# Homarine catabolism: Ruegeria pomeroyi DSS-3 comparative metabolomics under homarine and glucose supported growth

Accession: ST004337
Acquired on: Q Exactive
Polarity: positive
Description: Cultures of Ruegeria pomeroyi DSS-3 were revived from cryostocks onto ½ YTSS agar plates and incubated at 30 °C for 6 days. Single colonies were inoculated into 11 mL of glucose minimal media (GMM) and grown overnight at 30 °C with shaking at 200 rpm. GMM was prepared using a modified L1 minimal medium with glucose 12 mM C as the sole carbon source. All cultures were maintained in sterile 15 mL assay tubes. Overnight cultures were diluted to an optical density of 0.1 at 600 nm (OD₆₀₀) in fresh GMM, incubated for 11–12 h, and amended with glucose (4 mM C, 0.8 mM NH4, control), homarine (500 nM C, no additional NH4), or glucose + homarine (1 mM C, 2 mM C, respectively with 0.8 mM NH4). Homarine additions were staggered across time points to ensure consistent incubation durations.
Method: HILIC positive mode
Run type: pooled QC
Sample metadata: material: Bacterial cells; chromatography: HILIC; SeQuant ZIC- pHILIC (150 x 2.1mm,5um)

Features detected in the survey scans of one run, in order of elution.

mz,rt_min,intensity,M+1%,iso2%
256.165,1.70,2.4e4,-,-
270.315,1.70,2.3e4,-,-
300.217,1.70,2.3e4,-,-
277.180,1.70,2.0e4,-,-
200.128,1.70,2.0e4,-,-
589.289,1.70,1.8e4,-,-
298.186,1.71,3.6e4,-,-
161.081,1.71,2.4e4,-,-
179.107,1.71,2.0e4,-,-
231.170,1.71,1.9e4,-,-
340.160,1.71,8.6e4,-,-
402.269,1.71,4.6e4,-,-
287.112,1.71,4.1e4,-,-
151.112,1.71,3.9e4,-,-
129.066,1.71,3.1e4,-,-
200.164,1.71,1.4e5,-,-
208.154,1.71,3.8e4,-,-
165.091,1.71,2.6e4,-,-
484.348,1.71,2.5e4,-,-
396.186,1.71,2.1e4,-,-
476.306,1.72,1.2e5,27,-
124.087,1.72,4.9e4,-,-
218.139,1.72,3.2e4,-,-
224.121,1.72,2.7e4,-,-
88.051,1.72,2.4e4,-,-
232.119,1.72,2.5e4,-,-
534.348,1.72,1.8e4,-,-
186.149,1.73,6.1e4,-,-
73.065,1.73,4.1e4,-,-
136.021,1.73,2.4e4,-,-
319.190,1.73,2.0e4,-,-
270.191,1.73,1.9e4,-,-
241.147,1.73,3.6e4,-,-
256.165,1.73,2.7e4,-,-
304.175,1.73,2.0e4,-,-
252.144,1.74,2.8e4,-,-
383.103,1.74,8.9e4,-,-
183.101,1.74,7.2e4,-,-
149.117,1.74,5.3e4,-,-
180.102,1.74,4.1e4,-,-
405.085,1.74,2.7e4,-,-
356.155,1.74,2.3e4,-,-
426.233,1.74,2.0e4,-,-
253.180,1.74,1.9e4,-,-
130.123,1.74,1.8e4,-,-
425.310,1.74,1.8e4,-,-
202.107,1.74,1.8e4,-,-
310.149,1.74,3.6e4,-,-
197.173,1.74,3.0e4,-,-
150.027,1.75,1.9e4,-,-
384.222,1.75,1.8e4,-,-
328.196,1.75,7.1e4,-,-
172.152,1.75,6.0e4,-,-
184.060,1.75,4.5e4,-,-
245.102,1.75,3.2e4,-,-
137.096,1.75,2.1e4,-,-
238.128,1.75,2.0e4,-,-
139.018,1.75,2.0e4,-,-
155.107,1.76,3.7e4,-,-
154.123,1.76,3.1e4,-,-
264.144,1.76,2.9e4,-,-
182.118,1.76,2.1e4,-,-
149.096,1.76,2.1e4,-,-
444.343,1.76,1.7e4,-,-
282.154,1.76,7.3e4,-,-
212.164,1.76,4.3e4,-,-
150.091,1.76,2.7e4,-,-
247.117,1.76,2.5e4,-,-
113.046,1.76,2.1e4,-,-
133.076,1.76,1.9e4,-,-
268.175,1.76,8.0e4,-,-
162.128,1.77,2.2e4,-,-
234.185,1.77,1.9e4,-,-
573.251,1.77,1.8e4,-,-
302.196,1.77,1.0e5,-,-
117.091,1.77,3.6e4,-,-
179.064,1.77,2.5e4,-,-
179.107,1.77,1.9e4,-,-
358.243,1.78,4.2e4,-,-
232.119,1.78,2.2e4,-,-
238.128,1.78,2.0e4,-,-
354.176,1.78,5.9e4,-,-
326.181,1.78,4.2e4,-,-
221.170,1.78,3.7e4,-,-
194.154,1.78,3.4e4,-,-
124.112,1.78,2.2e4,-,-
134.096,1.78,2.1e4,-,-
216.196,1.78,8.9e4,-,-
394.171,1.78,3.8e4,-,-
203.062,1.78,1.9e4,-,-
105.045,1.79,3.3e4,-,-
109.065,1.79,2.1e4,-,-
223.154,1.79,2.0e4,-,-
196.118,1.80,2.2e4,-,-
188.164,1.80,1.7e4,-,-
210.170,1.81,7.6e4,-,-
314.217,1.81,3.2e4,-,-
172.133,1.81,4.8e4,-,-
286.157,1.81,4.4e4,-,-
105.045,1.81,3.0e4,-,-
